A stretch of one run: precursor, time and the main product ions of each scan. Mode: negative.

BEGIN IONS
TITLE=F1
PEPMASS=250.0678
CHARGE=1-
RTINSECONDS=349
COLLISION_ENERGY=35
61.987 100
187.072 21
145.061 8
127.050 8
125.071 7
169.061 6
END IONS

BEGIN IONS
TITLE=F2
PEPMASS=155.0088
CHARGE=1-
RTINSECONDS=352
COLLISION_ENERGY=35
113.060 100
113.023 8
111.019 7
END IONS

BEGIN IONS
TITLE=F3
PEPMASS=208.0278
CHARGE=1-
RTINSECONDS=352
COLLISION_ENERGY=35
130.050 100
100.039 60
98.023 56
72.044 13
174.040 10
70.029 5
120.995 4
61.987 3
END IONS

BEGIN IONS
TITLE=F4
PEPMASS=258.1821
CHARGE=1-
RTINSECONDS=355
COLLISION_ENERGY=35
214.192 100
145.097 93
258.182 90
129.102 13
128.034 3
END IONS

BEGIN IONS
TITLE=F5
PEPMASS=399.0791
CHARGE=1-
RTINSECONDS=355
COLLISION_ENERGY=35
111.019 100
155.009 27
187.108 19
147.067 14
188.112 10
266.094 3
END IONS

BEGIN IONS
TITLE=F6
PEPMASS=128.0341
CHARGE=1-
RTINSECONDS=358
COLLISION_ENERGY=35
128.034 100
82.028 2
115.042 1
124.999 1
92.957 1
61.088 1
END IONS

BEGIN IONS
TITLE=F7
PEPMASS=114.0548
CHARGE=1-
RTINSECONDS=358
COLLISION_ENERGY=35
114.055 100
66.034 2
86.023 1
END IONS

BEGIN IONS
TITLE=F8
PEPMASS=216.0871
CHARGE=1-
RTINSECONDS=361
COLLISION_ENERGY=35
131.045 100
74.023 24
87.055 12
175.072 11
155.045 9
61.987 8
157.061 6
88.039 6
146.081 4
157.076 4
118.050 3
END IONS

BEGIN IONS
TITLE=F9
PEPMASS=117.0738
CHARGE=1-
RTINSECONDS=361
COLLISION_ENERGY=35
117.074 100
74.023 24
72.008 21
73.028 17
99.007 2
END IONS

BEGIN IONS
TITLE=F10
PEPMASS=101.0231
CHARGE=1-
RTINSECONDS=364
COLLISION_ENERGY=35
60.008 100
74.023 78
72.008 75
59.013 33
74.992 13
57.033 4
71.058 4
68.051 3
END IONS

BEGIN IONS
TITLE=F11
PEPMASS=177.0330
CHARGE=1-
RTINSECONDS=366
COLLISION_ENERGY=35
71.013 100
78.985 79
89.023 73
143.045 66
59.013 63
163.039 62
101.023 59
74.023 57
119.049 51
87.007 43
99.055 37
72.008 31
58.028 29
72.992 23
93.033 15
136.087 14
119.034 14
131.045 13
85.028 11
83.012 10
63.961 9
85.039 9
END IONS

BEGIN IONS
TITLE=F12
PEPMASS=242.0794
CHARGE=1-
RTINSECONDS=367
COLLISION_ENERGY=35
153.030 100
78.958 50
169.046 27
168.042 24
152.995 10
110.024 10
140.034 10
183.041 9
153.998 7
111.019 7
201.123 6
116.071 6
115.920 6
137.096 4
157.097 4
171.005 3
61.987 3
END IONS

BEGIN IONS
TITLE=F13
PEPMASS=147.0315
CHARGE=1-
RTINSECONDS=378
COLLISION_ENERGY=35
147.030 100
87.008 51
85.028 37
100.039 27
59.013 24
120.065 13
129.018 9
70.029 7
57.033 7
129.037 7
103.058 6
103.039 6
72.992 5
60.974 4
118.028 4
72.044 4
96.020 3
84.008 3
63.979 3
END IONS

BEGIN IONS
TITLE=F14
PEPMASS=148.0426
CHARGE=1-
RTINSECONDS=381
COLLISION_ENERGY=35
71.012 100
59.013 97
89.023 49
133.014 49
85.028 38
131.034 37
121.028 32
101.024 26
74.004 22
73.010 21
116.876 20
137.127 20
144.831 19
END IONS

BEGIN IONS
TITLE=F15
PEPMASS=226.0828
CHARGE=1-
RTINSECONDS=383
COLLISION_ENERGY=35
180.066 100
123.055 49
154.061 44
163.039 26
167.045 22
119.048 12
93.033 10
96.008 9
113.034 8
80.964 7
110.060 6
72.008 6
93.044 5
111.055 5
112.039 4
181.068 3
END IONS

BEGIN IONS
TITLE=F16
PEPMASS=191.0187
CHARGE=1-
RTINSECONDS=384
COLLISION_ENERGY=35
78.958 100
75.007 44
105.018 42
99.008 23
85.028 20
101.012 19
71.013 17
59.013 17
111.008 17
180.172 12
142.146 11
64.977 11
118.984 11
101.023 10
89.012 10
185.032 10
109.123 10
113.012 10
111.044 10
54.037 8
END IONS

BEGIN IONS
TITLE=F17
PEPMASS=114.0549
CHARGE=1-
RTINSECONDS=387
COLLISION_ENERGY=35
114.055 100
66.034 2
86.023 1
END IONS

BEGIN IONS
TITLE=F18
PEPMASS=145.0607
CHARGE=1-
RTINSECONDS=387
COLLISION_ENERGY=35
88.039 100
145.061 53
101.071 28
73.039 16
102.055 9
128.034 6
74.023 3
END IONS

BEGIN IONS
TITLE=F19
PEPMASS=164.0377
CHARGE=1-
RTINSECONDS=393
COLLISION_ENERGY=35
79.956 100
100.039 98
76.969 77
63.961 76
164.038 64
147.044 47
72.008 45
60.974 18
121.028 18
149.014 17
80.964 11
78.985 4
120.937 4
139.135 3
END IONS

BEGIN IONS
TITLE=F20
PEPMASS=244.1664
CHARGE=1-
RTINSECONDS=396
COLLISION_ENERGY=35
200.176 100
244.166 99
145.097 65
115.086 11
129.102 8
128.034 4
END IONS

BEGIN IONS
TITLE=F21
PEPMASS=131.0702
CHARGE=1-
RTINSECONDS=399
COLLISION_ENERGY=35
131.070 100
85.065 78
114.019 28
88.039 20
70.028 18
87.044 17
113.043 12
113.035 10
71.013 8
75.007 8
113.023 7
85.028 6
87.063 6
102.018 6
86.024 6
73.028 6
57.033 5
115.002 5
72.992 5
59.013 5
95.024 4
99.007 4
END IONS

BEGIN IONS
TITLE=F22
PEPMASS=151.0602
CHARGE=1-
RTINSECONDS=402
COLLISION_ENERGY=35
108.044 100
78.985 20
74.023 18
109.040 16
95.024 14
81.044 13
109.028 12
88.039 12
78.958 6
71.013 6
END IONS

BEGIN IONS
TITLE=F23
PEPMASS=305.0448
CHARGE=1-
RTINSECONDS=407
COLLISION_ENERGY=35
143.045 100
128.034 53
160.006 35
226.055 31
74.023 30
99.055 20
166.070 20
146.045 16
161.010 16
179.045 15
254.050 14
210.088 14
125.034 11
210.060 9
86.023 8
153.066 8
156.085 8
126.038 8
165.066 8
155.082 7
58.028 7
167.044 7
END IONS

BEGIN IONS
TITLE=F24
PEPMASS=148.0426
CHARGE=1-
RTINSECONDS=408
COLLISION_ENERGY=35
71.013 100
59.013 89
89.023 51
121.029 22
101.024 20
72.992 18
85.028 14
134.022 11
59.943 7
88.083 7
104.032 7
END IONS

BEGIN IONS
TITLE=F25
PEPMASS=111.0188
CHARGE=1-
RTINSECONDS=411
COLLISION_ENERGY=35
80.964 100
111.019 11
END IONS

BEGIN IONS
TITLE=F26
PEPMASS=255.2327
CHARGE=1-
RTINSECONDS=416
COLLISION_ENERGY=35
255.233 100
78.958 4
134.046 3
166.054 1
167.093 1
74.023 1
211.084 1
167.037 1
110.071 1
96.968 1
122.991 1
168.049 1
154.062 1
END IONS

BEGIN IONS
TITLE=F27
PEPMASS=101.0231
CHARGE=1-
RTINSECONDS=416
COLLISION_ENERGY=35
60.008 100
72.008 29
74.023 28
59.013 26
59.024 6
57.033 6
END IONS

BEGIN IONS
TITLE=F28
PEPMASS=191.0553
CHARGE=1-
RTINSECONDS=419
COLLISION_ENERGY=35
80.964 100
71.013 79
111.019 76
85.028 70
113.012 62
89.023 60
111.008 58
59.012 47
99.007 43
91.996 40
87.008 31
75.008 28
133.049 28
87.033 27
118.050 22
123.910 20
101.023 20
109.941 19
72.992 17
62.939 17
END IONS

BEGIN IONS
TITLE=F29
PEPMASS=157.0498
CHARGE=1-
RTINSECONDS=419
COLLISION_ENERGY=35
128.034 100
88.039 51
72.008 33
115.075 23
59.013 18
116.070 18
74.023 16
97.065 16
87.008 14
98.023 12
115.058 12
114.055 12
86.024 10
71.013 9
98.060 8
118.050 7
141.029 7
99.008 7
113.060 7
115.086 7
70.028 6
58.029 6
END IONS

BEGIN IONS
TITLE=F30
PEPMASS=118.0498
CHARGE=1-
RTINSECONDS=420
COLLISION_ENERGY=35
74.023 100
72.008 90
118.050 40
END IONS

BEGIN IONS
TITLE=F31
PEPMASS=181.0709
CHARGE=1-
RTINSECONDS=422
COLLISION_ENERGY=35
181.071 100
101.023 88
89.023 79
71.013 70
59.013 44
73.028 26
113.024 14
85.028 12
163.061 11
119.034 10
145.013 8
115.039 5
131.034 5
97.028 5
87.007 4
149.044 4
83.012 3
115.003 3
END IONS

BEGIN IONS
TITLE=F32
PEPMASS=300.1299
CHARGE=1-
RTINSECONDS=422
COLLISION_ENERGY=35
118.050 100
72.008 16
74.023 8
END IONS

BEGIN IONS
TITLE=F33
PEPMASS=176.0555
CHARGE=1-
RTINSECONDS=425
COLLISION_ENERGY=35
158.045 100
114.055 24
72.008 16
176.055 7
113.023 6
159.049 4
130.050 4
57.033 3
END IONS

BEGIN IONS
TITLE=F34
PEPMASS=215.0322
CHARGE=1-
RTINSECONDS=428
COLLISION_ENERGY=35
89.023 100
121.994 48
60.045 47
55.902 39
END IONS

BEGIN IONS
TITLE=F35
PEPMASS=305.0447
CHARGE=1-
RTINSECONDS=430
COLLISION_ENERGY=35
143.045 100
128.034 52
74.023 21
99.055 18
160.007 17
179.045 17
210.088 14
146.045 9
86.023 9
118.050 8
167.045 8
144.046 8
153.066 8
113.023 7
141.066 7
177.033 6
85.009 5
145.061 5
216.068 5
166.098 5
246.079 4
181.061 4
END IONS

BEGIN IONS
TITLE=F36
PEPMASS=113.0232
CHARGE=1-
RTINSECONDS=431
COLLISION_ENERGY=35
71.013 100
98.024 5
71.049 3
87.032 3
END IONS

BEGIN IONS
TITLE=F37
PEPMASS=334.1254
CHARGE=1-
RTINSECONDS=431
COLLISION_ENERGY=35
154.061 100
137.035 5
93.045 4
END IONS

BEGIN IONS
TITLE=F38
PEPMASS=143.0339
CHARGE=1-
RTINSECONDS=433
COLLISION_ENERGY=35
102.055 100
71.013 84
115.003 49
128.034 48
101.071 30
127.050 22
87.007 21
101.060 20
74.023 15
59.013 14
84.044 9
100.039 8
83.049 7
118.029 7
102.018 7
88.039 7
101.043 5
131.047 5
99.007 5
58.029 4
85.028 4
72.992 4
END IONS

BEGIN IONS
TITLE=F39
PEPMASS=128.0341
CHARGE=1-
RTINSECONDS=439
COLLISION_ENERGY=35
128.034 100
82.028 3
84.044 1
58.992 1
124.113 1
END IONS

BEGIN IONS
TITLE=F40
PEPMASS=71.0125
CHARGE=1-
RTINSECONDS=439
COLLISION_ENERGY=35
71.013 100
65.920 2
58.148 1
62.136 1
50.932 1
END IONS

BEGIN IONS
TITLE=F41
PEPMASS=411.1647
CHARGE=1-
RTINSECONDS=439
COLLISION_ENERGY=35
154.061 100
137.034 6
93.045 3
END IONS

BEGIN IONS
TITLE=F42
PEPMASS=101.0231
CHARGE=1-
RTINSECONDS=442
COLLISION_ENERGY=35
60.008 100
74.023 54
72.008 47
59.013 40
59.024 12
57.033 8
71.012 5
85.028 4
55.018 4
73.028 3
END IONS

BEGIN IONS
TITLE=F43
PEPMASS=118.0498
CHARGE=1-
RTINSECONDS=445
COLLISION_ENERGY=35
59.013 100
74.023 76
72.008 66
118.050 28
71.013 28
72.992 9
58.005 7
89.023 3
101.023 3
END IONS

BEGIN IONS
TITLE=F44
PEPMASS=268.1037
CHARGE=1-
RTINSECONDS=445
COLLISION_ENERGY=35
88.039 100
89.023 33
59.013 20
71.013 20
101.023 12
119.034 9
113.023 8
END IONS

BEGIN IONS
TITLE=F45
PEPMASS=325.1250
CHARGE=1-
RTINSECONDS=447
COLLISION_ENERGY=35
145.061 100
127.050 18
128.034 7
125.034 3
END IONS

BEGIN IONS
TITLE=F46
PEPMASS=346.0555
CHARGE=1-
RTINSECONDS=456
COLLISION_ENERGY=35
78.958 100
96.968 35
134.046 14
150.979 5
346.056 4
END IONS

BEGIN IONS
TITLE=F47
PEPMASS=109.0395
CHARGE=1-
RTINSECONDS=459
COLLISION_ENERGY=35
67.029 100
83.013 65
67.037 13
103.022 10
END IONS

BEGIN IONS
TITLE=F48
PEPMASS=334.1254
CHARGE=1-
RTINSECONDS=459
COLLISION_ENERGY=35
154.061 100
137.034 6
93.045 4
143.045 4
END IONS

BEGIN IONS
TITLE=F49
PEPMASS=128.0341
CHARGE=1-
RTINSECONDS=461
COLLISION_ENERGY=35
128.034 100
82.029 3
116.026 1
55.038 1
END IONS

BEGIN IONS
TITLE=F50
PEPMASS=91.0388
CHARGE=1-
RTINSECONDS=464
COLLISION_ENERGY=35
59.013 100
72.992 21
89.023 13
58.005 11
71.013 11
91.039 8
END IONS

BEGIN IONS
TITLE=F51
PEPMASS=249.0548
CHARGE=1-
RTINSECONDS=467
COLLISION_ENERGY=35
128.034 100
171.077 42
127.086 24
86.023 12
120.011 9
153.066 7
127.050 5
END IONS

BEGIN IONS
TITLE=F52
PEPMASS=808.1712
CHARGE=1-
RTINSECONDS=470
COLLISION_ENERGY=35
272.957 100
78.958 89
158.924 65
328.045 63
408.011 50
134.046 37
426.022 36
346.056 32
540.054 25
96.968 23
174.979 14
211.001 9
192.990 8
END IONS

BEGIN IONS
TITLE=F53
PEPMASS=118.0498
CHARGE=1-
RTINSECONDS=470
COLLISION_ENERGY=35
74.023 100
72.008 96
118.050 61
98.024 11
59.013 6
99.007 4
END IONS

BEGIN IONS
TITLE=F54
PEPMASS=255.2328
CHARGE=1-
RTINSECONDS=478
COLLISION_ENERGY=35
255.233 100
255.127 1
255.178 1
END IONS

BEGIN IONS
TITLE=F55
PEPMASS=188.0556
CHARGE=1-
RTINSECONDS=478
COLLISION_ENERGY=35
128.034 100
102.055 95
144.066 38
59.013 36
100.076 26
188.056 19
170.045 19
146.045 14
126.055 8
58.029 8
100.039 4
END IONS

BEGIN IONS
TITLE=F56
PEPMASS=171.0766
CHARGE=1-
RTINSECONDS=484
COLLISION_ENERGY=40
128.034 100
129.038 21
127.087 13
84.044 12
74.024 11
78.958 8
171.077 8
96.959 7
127.050 6
82.028 6
72.008 5
86.024 5
96.044 3
END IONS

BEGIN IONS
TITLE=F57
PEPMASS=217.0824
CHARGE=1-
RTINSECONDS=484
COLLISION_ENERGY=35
128.034 100
88.039 71
155.082 14
199.072 13
181.061 12
130.031 5
END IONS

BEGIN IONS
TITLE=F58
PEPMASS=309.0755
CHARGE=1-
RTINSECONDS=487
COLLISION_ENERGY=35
143.045 100
144.049 87
128.034 61
129.038 57
74.023 32
211.092 24
180.049 22
99.055 20
86.024 14
145.050 14
100.058 13
162.001 13
163.005 12
168.049 10
130.038 8
75.027 8
154.071 8
147.049 7
131.042 7
142.070 7
146.053 7
179.045 7
END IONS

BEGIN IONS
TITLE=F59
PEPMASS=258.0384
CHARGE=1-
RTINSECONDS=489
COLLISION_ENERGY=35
146.045 100
128.034 32
102.055 27
110.984 6
78.958 4
END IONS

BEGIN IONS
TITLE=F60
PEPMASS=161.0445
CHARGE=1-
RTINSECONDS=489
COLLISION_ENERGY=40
99.044 100
57.033 54
101.023 40
59.013 24
161.045 15
71.013 9
85.028 8
73.028 7
87.007 7
113.023 6
100.047 4
END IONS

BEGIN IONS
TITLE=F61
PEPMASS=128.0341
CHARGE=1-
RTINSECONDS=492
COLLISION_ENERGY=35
128.034 100
82.029 3
84.044 1
END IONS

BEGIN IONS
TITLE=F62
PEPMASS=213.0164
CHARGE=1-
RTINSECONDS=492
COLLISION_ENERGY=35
96.968 100
78.958 25
END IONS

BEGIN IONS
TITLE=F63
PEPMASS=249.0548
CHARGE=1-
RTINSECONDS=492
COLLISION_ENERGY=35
128.034 100
171.077 43
127.086 23
86.024 13
120.011 9
153.066 6
127.050 4
END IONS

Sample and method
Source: Saccharomyces cerevisiae
Acquired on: Thermo Q Exactive Orbitrap
Medium: yeast Synthetic Complete Medium
Extract: 80% methanol
Genotype: histone H3 H113N mutant
Material: yeast cells
Project: A pathogenic role for histone H3 copper reductase activity in a yeast model of Friedreich’s Ataxia
Accession: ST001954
